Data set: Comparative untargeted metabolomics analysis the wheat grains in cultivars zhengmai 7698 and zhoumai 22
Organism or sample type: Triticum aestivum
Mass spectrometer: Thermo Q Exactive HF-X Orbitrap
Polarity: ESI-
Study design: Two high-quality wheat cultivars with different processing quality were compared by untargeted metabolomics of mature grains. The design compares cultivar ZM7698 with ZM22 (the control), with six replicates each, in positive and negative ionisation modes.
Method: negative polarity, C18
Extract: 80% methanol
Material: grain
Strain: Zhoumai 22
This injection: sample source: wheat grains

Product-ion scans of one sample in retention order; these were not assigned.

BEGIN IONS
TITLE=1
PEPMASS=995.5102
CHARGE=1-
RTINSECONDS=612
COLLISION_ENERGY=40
178.073 149
206.942 146
217.042 147
301.001 999
609.664 183
708.569 183
709.753 325
926.608 181
END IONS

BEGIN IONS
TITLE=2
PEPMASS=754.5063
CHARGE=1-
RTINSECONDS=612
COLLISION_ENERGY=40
152.996 450
203.029 287
221.742 574
221.763 599
279.205 324
279.237 899
300.979 999
301.042 362
554.419 275
754.517 343
END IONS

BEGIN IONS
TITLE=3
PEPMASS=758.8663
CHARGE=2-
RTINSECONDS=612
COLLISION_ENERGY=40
125.339 107
161.960 128
214.439 999
214.466 603
273.032 110
300.980 415
887.314 114
END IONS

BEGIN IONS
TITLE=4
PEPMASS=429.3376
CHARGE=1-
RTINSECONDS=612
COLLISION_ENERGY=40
69.034 21
83.049 128
89.023 95
112.986 30
125.060 119
157.011 100
300.991 106
357.320 36
379.151 18
429.338 999
END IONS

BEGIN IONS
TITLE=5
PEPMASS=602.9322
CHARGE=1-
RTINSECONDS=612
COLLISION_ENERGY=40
208.118 87
262.995 152
300.961 211
301.002 999
526.110 92
555.197 124
END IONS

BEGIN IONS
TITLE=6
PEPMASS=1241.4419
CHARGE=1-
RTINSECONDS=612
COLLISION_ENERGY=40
93.096 62
214.113 999
300.966 133
301.008 186
END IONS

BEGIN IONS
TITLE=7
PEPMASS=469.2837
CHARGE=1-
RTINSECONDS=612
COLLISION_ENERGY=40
79.957 51
96.959 360
112.984 221
180.974 49
228.979 36
248.963 78
265.150 42
300.988 303
413.895 48
469.284 999
END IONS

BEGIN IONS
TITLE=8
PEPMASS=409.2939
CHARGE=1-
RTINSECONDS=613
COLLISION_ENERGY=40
78.958 410
96.969 43
152.995 999
300.962 67
301.004 178
341.306 484
409.299 150
END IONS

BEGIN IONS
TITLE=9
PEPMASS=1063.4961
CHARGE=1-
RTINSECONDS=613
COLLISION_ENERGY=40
91.004 232
94.955 179
221.749 402
221.770 308
268.119 206
300.947 361
301.006 999
311.756 239
END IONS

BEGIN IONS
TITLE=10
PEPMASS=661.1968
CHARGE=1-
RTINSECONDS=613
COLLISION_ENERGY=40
78.958 240
152.996 377
300.989 999
477.239 140
END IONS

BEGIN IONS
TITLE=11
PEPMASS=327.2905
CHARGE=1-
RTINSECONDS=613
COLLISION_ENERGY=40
59.013 557
102.949 65
146.939 68
190.931 24
300.976 62
327.291 999
END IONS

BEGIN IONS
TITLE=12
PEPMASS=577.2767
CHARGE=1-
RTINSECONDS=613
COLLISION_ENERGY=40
78.959 170
94.990 50
152.995 298
174.957 121
281.249 719
300.995 87
304.916 84
509.289 999
END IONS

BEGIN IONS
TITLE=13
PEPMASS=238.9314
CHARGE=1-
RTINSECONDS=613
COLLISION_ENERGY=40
74.990 62
91.021 71
102.956 758
112.986 49
190.995 42
218.990 40
223.028 999
END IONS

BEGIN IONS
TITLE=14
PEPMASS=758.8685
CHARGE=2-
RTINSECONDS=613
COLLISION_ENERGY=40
281.574 274
300.970 971
301.014 999
459.301 301
710.117 546
END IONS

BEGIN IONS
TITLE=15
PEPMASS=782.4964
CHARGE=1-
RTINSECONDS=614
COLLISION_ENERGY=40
55.050 221
83.976 239
220.771 222
255.234 326
257.937 241
258.744 258
300.977 999
424.748 241
END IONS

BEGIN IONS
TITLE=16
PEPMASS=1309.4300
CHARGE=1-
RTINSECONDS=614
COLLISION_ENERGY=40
138.879 249
221.744 468
221.765 403
300.950 467
301.012 999
375.799 195
466.940 242
714.580 252
END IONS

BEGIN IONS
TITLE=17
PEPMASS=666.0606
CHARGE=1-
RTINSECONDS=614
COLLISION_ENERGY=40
78.094 297
111.879 209
300.968 568
301.010 829
430.099 262
666.062 999
END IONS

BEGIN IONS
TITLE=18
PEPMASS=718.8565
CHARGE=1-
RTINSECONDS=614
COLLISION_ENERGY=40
70.067 84
78.958 148
102.035 90
109.101 86
152.996 178
215.097 148
215.121 999
255.234 224
256.237 200
300.989 329
END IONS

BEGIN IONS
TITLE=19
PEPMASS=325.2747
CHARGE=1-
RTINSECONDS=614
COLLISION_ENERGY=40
59.013 55
78.958 94
136.932 79
180.922 106
183.011 115
279.237 51
281.286 102
300.991 167
306.957 62
325.275 999
END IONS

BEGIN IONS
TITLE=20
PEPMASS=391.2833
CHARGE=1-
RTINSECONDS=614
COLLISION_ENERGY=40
78.958 44
255.232 305
279.272 126
300.985 305
302.990 46
323.225 48
323.262 139
323.302 133
331.021 47
391.283 999
END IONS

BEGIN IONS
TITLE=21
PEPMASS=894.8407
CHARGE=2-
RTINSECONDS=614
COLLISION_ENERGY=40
153.244 219
157.331 246
233.234 293
300.975 999
301.016 443
306.974 225
710.487 505
756.009 248
834.513 400
END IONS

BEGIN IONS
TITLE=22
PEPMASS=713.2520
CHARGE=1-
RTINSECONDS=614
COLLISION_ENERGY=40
78.958 370
151.889 225
152.996 498
221.747 619
221.769 475
267.009 228
279.235 380
300.982 999
END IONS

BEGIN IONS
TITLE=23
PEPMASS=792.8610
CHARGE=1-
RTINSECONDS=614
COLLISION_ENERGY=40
112.985 230
162.983 142
241.977 133
300.980 999
301.022 203
349.008 140
709.872 364
709.999 171
757.406 153
END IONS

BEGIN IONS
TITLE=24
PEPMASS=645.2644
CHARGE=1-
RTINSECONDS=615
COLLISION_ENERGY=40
214.796 999
214.821 193
252.874 91
301.005 254
352.389 79
353.793 102
443.345 104
459.033 100
467.143 90
509.295 125
END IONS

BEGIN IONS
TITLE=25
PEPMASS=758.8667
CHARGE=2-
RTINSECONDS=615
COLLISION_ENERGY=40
116.049 89
213.962 999
213.987 198
300.983 334
334.422 78
352.047 71
708.843 73
840.558 82
1510.531 85
END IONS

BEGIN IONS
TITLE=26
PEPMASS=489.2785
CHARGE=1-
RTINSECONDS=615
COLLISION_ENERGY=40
148.956 93
214.769 174
214.795 98
267.083 43
283.110 999
284.934 44
300.989 75
END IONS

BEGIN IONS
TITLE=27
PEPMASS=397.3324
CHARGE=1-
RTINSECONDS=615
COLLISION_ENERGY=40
90.932 82
96.959 53
146.923 79
192.929 104
209.190 46
213.757 421
300.964 33
301.007 96
333.317 52
397.333 999
END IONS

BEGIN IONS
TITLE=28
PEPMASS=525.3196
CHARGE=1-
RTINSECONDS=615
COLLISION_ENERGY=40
109.065 833
213.751 567
213.793 126
221.746 167
221.768 182
300.982 289
303.274 336
413.349 153
457.333 999
525.321 553
END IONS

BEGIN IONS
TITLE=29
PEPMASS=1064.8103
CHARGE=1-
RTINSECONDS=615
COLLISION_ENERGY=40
118.833 209
123.836 211
253.214 240
300.968 773
301.012 999
710.706 360
710.830 382
720.705 244
730.188 271
END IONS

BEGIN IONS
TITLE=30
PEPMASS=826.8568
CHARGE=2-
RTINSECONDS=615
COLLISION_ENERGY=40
279.233 999
281.249 53
300.999 215
525.324 43
711.723 72
737.729 42
766.540 887
END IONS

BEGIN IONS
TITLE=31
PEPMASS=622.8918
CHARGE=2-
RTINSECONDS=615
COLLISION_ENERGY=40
103.359 95
152.995 999
255.233 160
300.991 758
366.131 147
436.951 118
547.005 113
658.271 116
710.895 179
END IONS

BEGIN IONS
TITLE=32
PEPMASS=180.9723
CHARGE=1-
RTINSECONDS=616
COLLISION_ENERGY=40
112.984 999
END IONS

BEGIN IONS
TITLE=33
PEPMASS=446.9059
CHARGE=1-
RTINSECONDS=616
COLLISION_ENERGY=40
146.960 435
174.955 999
214.000 188
214.026 87
242.943 497
301.000 68
310.935 55
END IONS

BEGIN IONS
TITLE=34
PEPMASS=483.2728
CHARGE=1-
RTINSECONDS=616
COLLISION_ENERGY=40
62.051 49
78.958 99
112.986 150
152.996 280
167.059 43
255.233 999
279.236 169
300.982 223
347.225 111
483.273 957
END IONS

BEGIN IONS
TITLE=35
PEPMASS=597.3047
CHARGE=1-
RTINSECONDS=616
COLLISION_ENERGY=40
78.958 172
152.995 373
241.014 135
281.249 398
301.000 384
324.969 252
392.956 109
393.267 119
460.941 117
597.306 999
END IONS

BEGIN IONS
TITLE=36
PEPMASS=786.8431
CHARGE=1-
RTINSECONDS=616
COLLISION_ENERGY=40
123.896 143
136.118 133
152.996 131
192.020 133
300.985 999
407.148 134
711.099 342
END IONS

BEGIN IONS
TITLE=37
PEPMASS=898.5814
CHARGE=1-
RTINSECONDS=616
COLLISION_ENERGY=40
63.923 191
282.874 193
300.966 410
301.007 999
711.065 416
END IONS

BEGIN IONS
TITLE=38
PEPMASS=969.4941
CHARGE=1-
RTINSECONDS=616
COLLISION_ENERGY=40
78.959 446
113.927 293
255.236 290
300.995 716
522.596 320
833.539 999
END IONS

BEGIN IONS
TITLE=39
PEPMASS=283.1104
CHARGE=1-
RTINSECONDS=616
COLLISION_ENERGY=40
194.989 8
214.996 5
216.991 10
262.995 6
267.079 100
268.087 21
283.111 999
END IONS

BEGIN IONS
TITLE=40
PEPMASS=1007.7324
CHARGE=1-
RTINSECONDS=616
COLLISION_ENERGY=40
95.914 90
122.938 88
255.236 216
279.233 999
300.987 835
710.147 202
1007.734 542
END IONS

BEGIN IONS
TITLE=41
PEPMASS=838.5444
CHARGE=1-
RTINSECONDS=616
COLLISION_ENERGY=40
60.917 150
78.958 266
214.810 817
214.836 999
291.228 147
300.972 328
301.011 317
746.571 150
END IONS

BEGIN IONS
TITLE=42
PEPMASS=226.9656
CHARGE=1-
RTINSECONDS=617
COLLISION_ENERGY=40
86.994 79
102.989 121
114.987 209
130.983 875
142.993 85
152.996 79
158.978 999
163.001 110
178.994 64
206.989 77
END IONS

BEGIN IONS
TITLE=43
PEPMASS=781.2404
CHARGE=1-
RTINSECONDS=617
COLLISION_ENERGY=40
57.000 277
131.071 333
221.742 575
221.764 599
300.979 999
301.033 429
710.287 322
713.527 415
END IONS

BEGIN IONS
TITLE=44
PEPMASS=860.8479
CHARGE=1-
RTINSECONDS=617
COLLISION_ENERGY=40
78.958 999
96.970 270
152.997 266
241.012 368
279.233 414
280.241 315
281.249 609
282.257 344
301.005 343
418.250 101
END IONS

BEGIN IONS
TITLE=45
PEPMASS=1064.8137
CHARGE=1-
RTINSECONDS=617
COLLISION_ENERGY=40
158.809 123
232.887 139
301.000 999
312.195 124
329.223 130
519.805 129
710.315 326
END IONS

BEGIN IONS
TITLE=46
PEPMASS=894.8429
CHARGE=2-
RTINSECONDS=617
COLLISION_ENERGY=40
183.406 120
216.199 214
216.224 999
256.236 132
300.990 302
305.783 122
1632.996 139
END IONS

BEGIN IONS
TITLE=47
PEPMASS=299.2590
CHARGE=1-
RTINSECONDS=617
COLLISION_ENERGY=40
79.957 52
214.124 57
214.150 247
218.989 30
251.240 30
253.254 474
259.002 29
278.991 66
282.999 54
299.259 999
END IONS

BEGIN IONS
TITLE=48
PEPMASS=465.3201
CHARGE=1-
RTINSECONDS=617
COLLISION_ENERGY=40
90.933 87
214.094 134
214.132 430
214.171 133
221.758 179
300.992 228
337.187 108
397.243 124
397.333 999
406.813 88
END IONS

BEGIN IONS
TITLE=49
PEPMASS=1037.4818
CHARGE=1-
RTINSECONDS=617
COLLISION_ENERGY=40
78.958 184
241.015 169
255.232 258
300.970 519
301.013 484
638.658 166
710.042 335
798.766 173
833.520 999
893.849 163
END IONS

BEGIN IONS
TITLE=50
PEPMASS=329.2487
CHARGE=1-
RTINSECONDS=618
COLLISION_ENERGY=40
59.013 76
90.933 48
146.924 50
231.214 39
240.991 26
268.985 32
285.260 239
288.995 30
300.983 84
329.249 999
END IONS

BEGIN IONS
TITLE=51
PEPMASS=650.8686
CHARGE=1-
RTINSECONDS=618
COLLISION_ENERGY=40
174.957 141
238.036 129
301.001 999
446.871 146
579.312 172
END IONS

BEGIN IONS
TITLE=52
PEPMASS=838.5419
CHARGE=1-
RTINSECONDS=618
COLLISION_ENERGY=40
62.407 180
78.958 158
203.268 81
215.417 999
260.432 92
301.007 198
463.328 101
END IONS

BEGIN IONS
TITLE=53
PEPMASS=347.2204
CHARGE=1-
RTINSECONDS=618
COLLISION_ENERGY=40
279.233 999
300.992 298
306.985 49
347.221 522
END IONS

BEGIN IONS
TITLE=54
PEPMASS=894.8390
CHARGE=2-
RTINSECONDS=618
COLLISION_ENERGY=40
159.166 126
216.066 103
235.140 106
270.522 115
276.790 114
301.000 999
711.601 302
948.668 122
END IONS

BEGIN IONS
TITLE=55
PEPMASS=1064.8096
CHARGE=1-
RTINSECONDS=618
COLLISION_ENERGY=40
111.966 191
221.749 394
221.770 207
300.926 163
300.987 999
301.050 170
345.055 217
625.443 173
907.438 182
1003.313 200
END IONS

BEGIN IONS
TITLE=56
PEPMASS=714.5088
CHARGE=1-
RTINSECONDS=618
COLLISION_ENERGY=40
78.958 317
152.995 370
255.233 999
279.234 56
714.509 594
END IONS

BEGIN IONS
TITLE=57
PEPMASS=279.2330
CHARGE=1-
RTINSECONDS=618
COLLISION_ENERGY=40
59.013 5
220.165 7
238.996 7
261.226 6
279.233 999
END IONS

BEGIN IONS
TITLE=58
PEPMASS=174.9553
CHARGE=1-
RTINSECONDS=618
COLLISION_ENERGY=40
118.965 297
146.960 999
160.976 52
174.955 169
END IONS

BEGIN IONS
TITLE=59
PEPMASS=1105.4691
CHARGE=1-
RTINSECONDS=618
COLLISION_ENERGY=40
172.812 184
255.234 290
262.998 224
300.998 999
398.974 223
401.219 197
459.450 194
711.040 232
833.534 586
918.458 189
END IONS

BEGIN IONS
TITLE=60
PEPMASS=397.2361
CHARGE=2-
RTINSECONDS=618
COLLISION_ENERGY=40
90.933 166
146.924 127
192.931 196
209.193 137
214.754 217
214.793 132
225.188 156
329.249 576
333.322 141
397.240 999
END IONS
